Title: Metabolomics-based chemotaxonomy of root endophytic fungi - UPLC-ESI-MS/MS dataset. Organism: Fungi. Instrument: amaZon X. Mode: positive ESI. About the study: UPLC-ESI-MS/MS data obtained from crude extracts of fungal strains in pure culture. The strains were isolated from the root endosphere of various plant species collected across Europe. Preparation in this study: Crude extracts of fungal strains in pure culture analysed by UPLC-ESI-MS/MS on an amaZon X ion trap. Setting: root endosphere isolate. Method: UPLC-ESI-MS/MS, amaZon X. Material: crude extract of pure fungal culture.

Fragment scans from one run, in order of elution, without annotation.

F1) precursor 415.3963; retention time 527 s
(119.133 999)
(120.088 46)
(126.990 94)
(133.043 145)
(183.178 25)
(206.929 34)
(246.830 50)
(247.059 41)
(259.071 47)
(270.070 24)
(275.129 34)
(276.994 137)
(279.127 30)
(295.019 172)
(296.177 39)
(302.156 48)
(324.281 48)
(329.241 24)
(357.108 31)
(378.325 25)
(385.709 40)
(393.053 28)
(393.724 28)
(395.148 55)
(395.319 47)
(396.332 149)
(397.193 378)
(398.114 83)

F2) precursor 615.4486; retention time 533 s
(201.128 37)
(284.982 70)
(314.017 27)
(358.004 76)
(359.051 23)
(376.031 153)
(377.037 30)
(579.123 28)
(581.219 33)
(596.189 32)
(597.197 293)
(597.989 999)
(599.022 342)

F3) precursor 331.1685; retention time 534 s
(109.128 46)
(145.109 45)
(149.132 48)
(177.069 54)
(187.137 60)
(189.088 122)
(191.162 135)
(199.082 43)
(201.126 53)
(203.102 44)
(211.047 45)
(221.090 119)
(223.067 60)
(225.142 45)
(235.163 55)
(237.083 41)
(239.077 51)
(253.162 54)
(257.160 49)
(271.147 50)
(275.108 62)
(277.190 114)
(295.174 452)
(296.146 102)
(311.230 63)
(312.197 48)
(313.160 999)
(314.166 185)

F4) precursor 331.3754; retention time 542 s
(109.128 54)
(147.103 71)
(159.110 42)
(161.116 51)
(165.095 46)
(167.023 66)
(175.209 41)
(187.127 65)
(189.221 109)
(191.088 44)
(199.077 67)
(203.050 52)
(211.075 64)
(215.029 82)
(221.025 84)
(223.111 83)
(255.131 42)
(263.053 61)
(275.140 73)
(277.199 70)
(284.224 66)
(294.115 45)
(295.154 448)
(311.276 56)
(312.159 352)
(313.161 999)
(314.205 108)
(316.033 43)

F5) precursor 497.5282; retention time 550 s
(341.221 273)
(369.132 25)
(371.177 999)
(372.181 246)
(373.220 38)
(387.172 84)
(479.228 32)
(481.237 49)

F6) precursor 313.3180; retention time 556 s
(119.121 38)
(133.094 64)
(145.054 60)
(149.096 43)
(161.139 52)
(173.102 52)
(185.126 54)
(187.091 73)
(189.132 154)
(191.081 50)
(201.109 42)
(207.039 57)
(211.122 41)
(225.098 51)
(235.146 71)
(239.135 58)
(253.177 112)
(255.243 54)
(259.269 55)
(267.166 185)
(268.181 40)
(270.089 40)
(271.062 56)
(277.195 278)
(278.228 59)
(294.285 432)
(295.192 999)
(296.194 165)

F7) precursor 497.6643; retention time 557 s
(227.135 25)
(275.074 44)
(313.185 27)
(325.250 35)
(341.231 999)
(357.187 172)
(358.268 49)
(359.211 97)
(369.227 57)
(371.159 399)
(372.171 58)
(373.276 23)
(385.154 179)
(386.195 39)
(387.158 169)
(401.866 30)
(437.187 27)
(438.098 26)
(453.215 26)
(455.223 32)
(460.116 29)
(461.219 29)
(466.197 62)
(469.023 27)
(478.213 70)
(479.255 145)
(480.193 53)
(481.233 145)

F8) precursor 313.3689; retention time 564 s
(109.122 50)
(119.866 75)
(149.101 48)
(159.102 65)
(167.003 50)
(179.085 44)
(183.084 43)
(185.212 56)
(189.040 119)
(191.035 182)
(202.053 45)
(226.140 75)
(227.065 44)
(228.984 46)
(231.127 73)
(239.050 195)
(241.991 51)
(251.020 61)
(253.094 72)
(267.153 120)
(268.185 86)
(270.175 124)
(271.016 110)
(276.197 51)
(277.136 256)
(294.204 538)
(295.189 999)
(296.208 163)

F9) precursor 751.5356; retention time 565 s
(371.197 589)
(372.212 216)
(373.193 76)
(401.142 165)
(435.317 396)
(436.303 144)
(527.352 65)
(566.107 79)
(575.332 203)
(591.338 126)
(593.278 999)
(594.312 513)
(595.319 102)
(609.229 107)
(610.346 84)
(611.184 69)
(689.052 83)
(705.131 104)
(708.925 86)
(714.061 66)
(715.332 145)
(716.230 124)
(717.072 85)
(731.306 287)
(732.126 255)
(732.424 72)
(733.274 357)
(734.337 211)

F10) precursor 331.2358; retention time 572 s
(135.150 29)
(149.078 42)
(187.094 40)
(189.159 111)
(191.117 79)
(197.097 27)
(201.118 64)
(203.125 81)
(207.087 34)
(211.072 25)
(221.114 75)
(223.054 40)
(237.134 33)
(239.056 56)
(253.134 46)
(257.176 28)
(267.102 41)
(271.231 28)
(275.185 46)
(277.138 51)
(285.215 33)
(294.188 59)
(295.166 576)
(296.182 83)
(311.187 75)
(312.240 100)
(313.184 999)
(314.166 160)

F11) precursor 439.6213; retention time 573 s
(163.130 38)
(197.132 37)
(200.228 44)
(229.089 47)
(251.097 40)
(275.139 127)
(276.003 38)
(280.246 38)
(285.103 69)
(287.354 36)
(297.077 54)
(306.196 44)
(333.249 55)
(335.065 37)
(337.209 60)
(351.152 117)
(355.145 58)
(369.128 67)
(381.209 42)
(393.274 83)
(395.241 40)
(403.256 188)
(404.318 41)
(411.277 60)
(420.267 109)
(421.211 999)
(422.261 276)
(423.226 306)

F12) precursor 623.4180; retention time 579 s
(295.096 122)
(350.126 44)
(351.098 86)
(369.147 354)
(370.163 110)
(385.147 41)
(405.166 37)
(423.182 999)
(424.117 138)
(425.115 55)
(441.127 163)
(442.129 72)
(443.147 39)
(453.240 37)
(477.276 266)
(478.252 55)
(495.176 258)
(496.347 62)
(551.224 635)
(552.182 112)
(569.181 568)
(570.164 57)
(571.220 50)
(586.054 71)
(586.420 41)
(604.286 39)
(604.758 41)
(605.335 52)

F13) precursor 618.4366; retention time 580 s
(201.094 69)
(287.049 29)
(311.154 29)
(328.944 47)
(401.171 122)
(402.202 25)
(511.076 36)
(529.152 213)
(530.188 102)
(576.139 33)
(583.271 69)
(599.126 94)
(599.290 27)
(600.150 62)
(600.379 21)
(601.217 999)
(602.209 229)
(603.192 23)

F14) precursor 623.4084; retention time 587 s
(299.143 277)
(349.096 629)
(369.038 221)
(419.237 249)
(423.228 970)
(441.200 386)
(456.339 311)
(457.333 247)
(457.545 167)
(477.118 262)
(478.352 298)
(495.123 283)
(551.135 658)
(552.115 213)
(569.147 370)
(570.163 254)
(578.136 242)
(579.268 214)
(583.011 179)
(589.081 178)
(597.081 179)
(604.061 681)
(604.196 188)
(605.099 999)
(606.068 596)
(606.397 302)
(607.205 505)
(621.353 735)

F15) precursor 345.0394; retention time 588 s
(136.961 71)
(149.145 63)
(200.021 59)
(201.144 96)
(220.992 53)
(235.101 82)
(237.101 71)
(240.131 86)
(253.218 123)
(257.042 94)
(265.069 52)
(267.102 63)
(269.339 52)
(271.145 59)
(277.122 56)
(282.297 303)
(285.135 129)
(295.164 525)
(296.202 112)
(300.241 999)
(301.251 203)
(308.185 63)
(309.101 59)
(311.237 54)
(313.125 196)
(326.277 406)
(327.177 488)
(328.178 207)

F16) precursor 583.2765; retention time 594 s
(523.066 76)
(524.012 21)
(526.065 30)
(526.965 20)
(531.988 25)
(537.104 34)
(541.034 999)
(542.035 265)
(543.042 67)
(550.021 38)
(565.026 491)
(566.019 146)
(567.044 34)

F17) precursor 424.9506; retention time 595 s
(169.139 161)
(171.082 408)
(173.047 171)
(175.209 141)
(209.084 246)
(211.066 124)
(225.170 158)
(227.123 152)
(229.135 671)
(230.088 147)
(231.108 148)
(244.194 126)
(265.168 212)
(267.141 381)
(281.122 386)
(283.158 228)
(305.160 187)
(319.144 177)
(323.143 132)
(337.170 225)
(353.139 201)
(389.243 519)
(395.193 180)
(396.298 168)
(405.255 634)
(406.228 348)
(407.300 999)
(408.315 342)

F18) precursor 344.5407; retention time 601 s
(102.104 224)
(120.079 999)
(121.134 33)
(151.113 47)
(162.983 42)
(181.147 33)
(199.044 20)
(241.147 35)
(244.741 27)
(266.147 53)
(267.084 34)
(274.125 29)
(282.328 38)
(283.053 24)
(295.143 98)
(297.241 30)
(300.292 926)
(301.314 97)
(311.272 74)
(313.330 41)
(325.141 109)
(327.127 35)
(329.147 68)

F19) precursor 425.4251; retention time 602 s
(149.180 77)
(155.071 72)
(183.065 70)
(197.103 92)
(209.120 138)
(211.114 201)
(225.146 98)
(243.101 183)
(244.122 265)
(245.111 191)
(249.143 65)
(257.161 80)
(263.154 82)
(267.164 382)
(277.150 72)
(283.146 98)
(285.120 176)
(295.116 63)
(301.201 89)
(319.196 195)
(321.252 70)
(325.135 97)
(339.188 149)
(389.251 999)
(390.291 281)
(406.287 66)
(407.240 259)
(409.272 131)

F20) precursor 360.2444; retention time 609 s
(130.090 24)
(133.144 30)
(170.043 59)
(175.154 215)
(176.180 24)
(177.148 82)
(186.049 73)
(187.084 21)
(205.174 59)
(300.214 31)
(332.181 284)
(333.203 59)
(342.138 999)
(343.163 195)

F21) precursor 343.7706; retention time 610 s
(130.064 106)
(130.997 130)
(170.066 135)
(173.174 229)
(184.185 261)
(186.202 999)
(187.151 286)
(202.193 248)
(203.172 109)
(213.123 479)
(227.156 154)
(234.046 186)
(239.149 112)
(246.053 232)
(247.004 110)
(248.070 164)
(255.081 105)
(272.142 219)
(274.046 136)
(281.200 125)
(286.111 438)
(287.063 113)
(288.137 758)
(289.046 144)
(300.165 327)
(307.034 116)
(313.138 106)
(325.114 142)

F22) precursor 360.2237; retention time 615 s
(102.110 20)
(119.081 26)
(130.056 28)
(147.100 28)
(155.993 45)
(170.039 59)
(175.145 288)
(176.098 21)
(177.123 119)
(186.050 61)
(189.103 27)
(203.167 52)
(205.172 37)
(231.131 24)
(250.006 22)
(288.143 28)
(312.206 31)
(318.136 29)
(332.160 367)
(333.178 50)
(341.335 29)
(342.161 999)
(343.166 197)

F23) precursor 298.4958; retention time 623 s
(126.991 599)
(157.084 300)
(158.112 74)
(173.147 347)
(187.053 999)
(199.959 297)
(221.241 340)
(228.990 164)
(237.085 402)
(238.240 373)
(239.209 603)
(245.111 49)
(255.959 118)
(271.116 296)
(279.124 825)
(280.178 326)
(281.208 578)
(282.268 874)
(289.147 339)

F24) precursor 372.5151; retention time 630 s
(116.149 692)
(137.064 21)
(279.022 28)
(282.297 264)
(283.115 42)
(283.303 29)
(300.276 999)
(301.262 170)
(301.729 32)
(336.297 123)
(354.308 375)
(355.330 77)
(355.998 22)

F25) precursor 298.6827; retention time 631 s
(123.116 83)
(179.116 163)
(186.160 302)
(192.962 158)
(195.022 155)
(196.834 102)
(199.030 89)
(200.959 141)
(201.222 49)
(205.084 75)
(215.022 132)
(221.116 67)
(227.053 79)
(237.084 126)
(239.094 152)
(241.053 72)
(243.116 131)
(263.047 161)
(269.127 59)
(279.170 999)
(280.025 282)
(280.329 65)
(280.959 93)
(282.234 285)
(282.743 72)
(285.127 211)

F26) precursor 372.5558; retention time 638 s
(116.117 999)
(121.089 49)
(139.147 42)
(173.147 44)
(209.111 38)
(211.192 50)
(216.990 44)
(233.991 39)
(240.867 58)
(243.022 56)
(268.209 93)
(282.256 531)
(283.254 587)
(284.232 190)
(285.147 46)
(295.303 35)
(298.085 39)
(300.235 711)
(301.319 297)
(310.082 49)
(310.332 160)
(335.084 47)
(336.315 209)
(337.397 37)
(353.244 216)
(354.296 359)
(355.282 202)
(358.866 75)

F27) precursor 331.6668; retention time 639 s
(135.045 28)
(161.101 68)
(177.084 27)
(187.165 77)
(189.162 157)
(191.075 134)
(199.214 41)
(201.169 29)
(203.066 42)
(221.091 37)
(223.109 57)
(225.159 28)
(232.144 34)
(236.202 35)
(239.057 30)
(240.233 43)
(249.060 33)
(253.097 53)
(257.100 28)
(267.142 44)
(275.128 57)
(277.160 101)
(285.220 40)
(295.148 621)
(296.245 154)
(313.159 999)
(314.145 143)
(315.101 52)

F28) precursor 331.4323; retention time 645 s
(147.098 20)
(161.083 21)
(185.211 23)
(187.192 21)
(189.171 69)
(191.121 65)
(221.143 37)
(253.209 25)
(277.158 47)
(295.181 344)
(296.177 39)
(311.228 20)
(313.171 999)
(314.178 162)

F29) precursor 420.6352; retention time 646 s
(129.080 23)
(146.082 51)
(164.079 999)
(165.058 82)
(261.086 21)
(277.097 27)
(279.178 22)
(282.217 80)
(283.333 27)
(291.055 23)
(293.108 25)
(300.274 221)
(301.296 87)
(341.269 165)
(363.058 164)
(364.069 25)
(384.183 46)
(385.294 24)
(402.335 147)
(403.258 32)
(419.111 38)

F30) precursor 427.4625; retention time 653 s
(123.066 100)
(149.110 137)
(229.135 176)
(257.169 77)
(261.174 212)
(262.081 111)
(267.173 144)
(269.229 81)
(271.039 221)
(271.207 78)
(283.182 173)
(283.974 153)
(284.192 162)
(285.170 146)
(287.164 189)
(290.084 103)
(307.173 97)
(311.007 134)
(313.126 106)
(325.102 84)
(331.211 118)
(333.293 77)
(339.169 574)
(340.154 82)
(353.210 80)
(391.244 87)
(409.279 999)
(410.272 364)

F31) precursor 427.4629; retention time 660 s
(123.149 163)
(149.090 77)
(189.033 121)
(217.107 98)
(245.088 109)
(256.067 90)
(261.159 180)
(267.066 77)
(269.145 87)
(271.057 130)
(283.202 203)
(284.061 185)
(285.106 387)
(286.140 71)
(287.162 185)
(301.094 133)
(309.251 108)
(325.170 118)
(339.175 200)
(340.235 103)
(381.415 86)
(390.261 93)
(391.256 99)
(398.353 87)
(407.260 180)
(408.299 455)
(409.301 999)
(410.223 223)

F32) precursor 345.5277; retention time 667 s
(133.090 47)
(145.035 48)
(173.133 59)
(187.081 80)
(189.154 251)
(191.160 119)
(201.169 126)
(203.091 107)
(211.128 61)
(213.131 61)
(221.109 55)
(235.033 106)
(237.115 149)
(239.066 49)
(253.164 99)
(263.076 57)
(267.196 157)
(268.177 77)
(271.183 75)
(277.134 226)
(285.158 78)
(295.165 899)
(296.168 307)
(309.191 58)
(313.163 627)
(314.192 114)
(327.169 999)
(328.207 244)

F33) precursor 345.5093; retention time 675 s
(149.059 68)
(161.073 41)
(163.113 46)
(187.088 40)
(189.132 104)
(191.110 130)
(201.108 140)
(203.137 82)
(217.106 47)
(225.098 89)
(235.171 106)
(235.985 40)
(237.037 64)
(239.142 55)
(253.183 61)
(267.173 114)
(268.182 54)
(271.112 42)
(277.132 164)
(285.168 53)
(295.167 761)
(296.161 153)
(299.207 50)
(309.298 52)
(313.146 432)
(314.224 102)
(326.244 234)
(327.192 999)

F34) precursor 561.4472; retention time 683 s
(173.147 185)
(239.132 213)
(270.188 163)
(282.132 220)
(318.233 186)
(327.095 178)
(329.176 409)
(349.245 242)
(350.254 230)
(369.155 155)
(393.230 496)
(399.303 254)
(409.323 442)
(427.280 226)
(436.130 298)
(462.088 176)
(464.146 161)
(472.099 272)
(482.173 433)
(498.190 471)
(500.266 154)
(540.180 264)
(542.286 986)
(543.247 999)
(544.183 542)
(544.516 158)
(544.937 174)
(559.366 179)

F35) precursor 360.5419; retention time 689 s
(119.051 49)
(139.116 21)
(177.118 29)
(193.177 24)
(195.090 28)
(205.159 25)
(219.253 34)
(226.147 36)
(236.143 33)
(244.960 32)
(263.191 30)
(268.289 999)
(269.297 201)
(272.981 21)
(285.147 21)
(289.968 27)
(300.085 23)
(301.116 46)
(309.095 49)
(313.147 31)
(325.147 37)
(332.148 38)
(333.305 25)
(341.150 82)
(341.352 50)
(342.119 160)
(343.093 75)
(355.866 26)

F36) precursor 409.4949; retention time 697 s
(185.128 84)
(195.108 107)
(213.079 365)
(214.149 65)
(223.159 105)
(225.161 61)
(227.112 155)
(239.132 63)
(249.147 87)
(251.168 109)
(263.203 131)
(265.142 104)
(267.135 999)
(268.143 214)
(270.128 49)
(291.081 63)
(293.174 62)
(295.201 196)
(307.173 147)
(309.179 495)
(310.175 107)
(321.176 405)
(322.223 81)
(334.124 180)
(335.086 56)
(378.058 49)
(391.255 191)
(392.330 51)

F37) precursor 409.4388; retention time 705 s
(195.091 155)
(199.096 105)
(213.145 316)
(224.127 108)
(225.124 120)
(249.098 177)
(263.120 183)
(266.116 215)
(267.119 892)
(268.094 402)
(269.125 110)
(279.157 159)
(281.148 94)
(285.037 135)
(295.186 104)
(309.173 396)
(311.147 106)
(321.185 233)
(322.152 113)
(334.180 117)
(335.123 92)
(339.215 109)
(347.269 94)
(363.188 126)
(373.232 138)
(390.220 98)
(391.237 999)
(392.251 265)

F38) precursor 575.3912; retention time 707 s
(270.921 131)
(299.149 124)
(319.197 141)
(332.042 300)
(337.152 151)
(377.111 191)
(393.126 277)
(405.295 196)
(407.272 138)
(412.329 194)
(431.152 190)
(443.164 170)
(455.356 389)
(456.202 166)
(461.171 173)
(477.264 394)
(514.319 122)
(517.288 154)
(529.380 143)
(530.300 126)
(542.212 265)
(544.321 140)
(556.242 999)
(556.989 240)
(557.327 642)
(557.453 137)
(558.287 427)
(559.208 159)

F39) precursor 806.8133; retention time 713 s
(266.055 108)
(284.140 46)
(384.140 879)
(385.142 174)
(386.160 41)
(402.156 52)
(545.207 285)
(546.162 91)
(645.272 999)
(646.229 262)
(647.232 62)

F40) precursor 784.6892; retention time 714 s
(234.009 69)
(235.085 73)
(244.108 424)
(262.111 999)
(263.061 149)
(280.096 31)
(362.142 141)
(363.181 31)
(378.303 44)
(414.115 47)
(439.135 34)
(494.931 45)
(496.197 47)
(503.558 33)
(522.598 32)
(523.196 170)
(524.131 97)
(540.621 39)
(541.195 195)
(599.275 33)
(623.197 47)
(624.305 36)
(705.338 51)
(756.159 71)
(757.164 52)
(764.391 31)
(765.430 81)
(767.346 84)

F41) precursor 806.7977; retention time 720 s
(266.105 124)
(284.060 55)
(384.167 880)
(385.122 177)
(402.189 47)
(545.215 329)
(546.234 102)
(547.202 26)
(645.266 999)
(646.271 342)
(647.234 66)
(787.323 35)

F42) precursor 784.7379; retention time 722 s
(234.114 124)
(244.118 634)
(262.090 999)
(383.084 108)
(441.232 135)
(496.210 208)
(505.317 126)
(523.225 212)
(541.062 290)
(559.272 150)
(590.528 128)
(623.240 202)
(699.492 110)
(708.358 123)
(720.299 201)
(738.980 159)
(743.553 176)
(752.035 129)
(763.504 127)
(764.433 140)
(764.735 123)
(765.263 279)
(765.519 200)
(766.319 533)
(766.540 134)
(767.371 296)
(767.553 132)
(782.586 145)

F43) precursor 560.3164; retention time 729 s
(239.218 95)
(283.206 79)
(285.106 94)
(339.166 56)
(363.375 52)
(364.270 96)
(365.187 55)
(375.310 116)
(381.318 246)
(384.291 88)
(391.279 430)
(392.287 168)
(393.285 330)
(394.281 68)
(399.337 88)
(401.281 430)
(402.227 52)
(409.301 394)
(410.276 117)
(411.259 58)
(427.284 828)
(428.332 136)
(497.322 51)
(516.273 93)
(517.281 50)
(541.299 62)
(542.253 999)
(543.279 229)

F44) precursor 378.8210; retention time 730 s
(129.089 65)
(142.092 99)
(143.080 63)
(155.126 80)
(157.064 727)
(158.123 75)
(159.136 932)
(160.140 113)
(171.110 999)
(172.109 185)
(173.098 122)
(183.108 115)
(185.159 148)
(195.074 69)
(197.120 292)
(199.069 112)
(209.116 77)
(211.151 138)
(223.118 87)
(225.109 105)
(251.164 365)
(252.124 134)
(253.151 507)
(283.209 62)
(293.138 398)
(294.157 78)
(295.201 81)
(307.177 111)

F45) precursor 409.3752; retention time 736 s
(123.129 28)
(159.064 28)
(169.097 32)
(173.080 52)
(175.106 36)
(187.094 28)
(199.077 65)
(209.161 29)
(211.143 626)
(212.167 108)
(213.093 39)
(215.055 43)
(225.179 85)
(227.138 36)
(241.173 30)
(245.156 47)
(251.174 113)
(253.099 67)
(263.133 29)
(267.113 102)
(268.198 47)
(269.168 999)
(270.103 154)
(281.221 46)
(285.123 85)
(321.224 50)
(391.273 244)
(392.236 40)

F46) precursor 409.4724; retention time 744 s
(159.114 63)
(171.114 37)
(185.038 36)
(199.129 100)
(209.136 50)
(211.089 639)
(212.134 158)
(225.112 62)
(227.139 63)
(245.117 53)
(251.163 129)
(253.197 75)
(255.077 45)
(263.175 47)
(265.119 107)
(267.170 130)
(269.163 999)
(270.133 220)
(281.097 39)
(283.089 49)
(285.104 83)
(295.135 39)
(303.168 37)
(307.186 50)
(321.179 42)
(391.257 268)
(392.313 56)
(393.297 42)

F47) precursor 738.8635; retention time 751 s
(236.106 285)
(407.324 21)
(427.109 22)
(454.287 22)
(456.343 999)
(457.366 333)
(474.381 559)
(475.352 151)
(482.364 553)
(483.400 158)
(500.375 126)
(500.499 26)
(501.386 114)
(571.214 22)
(572.795 30)
(574.279 22)
(691.321 45)
(701.448 29)
(703.251 31)
(718.387 25)
(719.419 45)
(720.402 65)
(722.320 21)

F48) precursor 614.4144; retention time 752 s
(332.115 138)
(333.146 22)
(334.119 999)
(335.131 197)
(336.083 22)
(419.102 23)
(428.242 25)
(430.254 51)
(431.217 55)
(501.194 23)
(503.177 20)
(543.197 29)
(596.306 31)
(597.144 29)
(597.461 44)

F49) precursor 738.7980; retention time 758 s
(236.079 165)
(396.268 21)
(456.375 999)
(457.397 251)
(458.344 41)
(474.356 392)
(475.412 112)
(482.339 468)
(483.396 184)
(484.400 27)
(500.354 133)
(501.363 37)
(538.422 27)
(718.376 58)
(719.498 43)
(721.388 32)

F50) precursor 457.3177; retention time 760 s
(187.051 103)
(200.195 535)
(239.137 80)
(245.051 205)
(247.090 300)
(295.064 126)
(297.130 266)
(315.065 125)
(317.186 113)
(331.059 86)
(351.173 113)
(356.128 116)
(357.128 80)
(360.991 87)
(366.373 225)
(376.142 198)
(384.187 139)
(393.270 106)
(395.393 119)
(410.269 123)
(411.272 256)
(415.230 154)
(421.227 506)
(422.272 351)
(437.270 123)
(438.305 325)
(439.249 999)
(440.280 354)

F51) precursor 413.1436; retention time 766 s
(135.095 52)
(157.055 80)
(175.014 71)
(185.146 68)
(199.134 56)
(201.140 57)
(211.101 61)
(212.237 128)
(213.121 94)
(227.165 52)
(240.260 94)
(249.133 72)
(253.282 62)
(267.114 69)
(269.162 137)
(271.179 118)
(283.211 56)
(285.111 127)
(287.150 115)
(297.208 59)
(309.206 59)
(313.153 64)
(367.223 61)
(383.326 179)
(393.289 999)
(394.335 428)
(395.289 268)
(396.376 171)
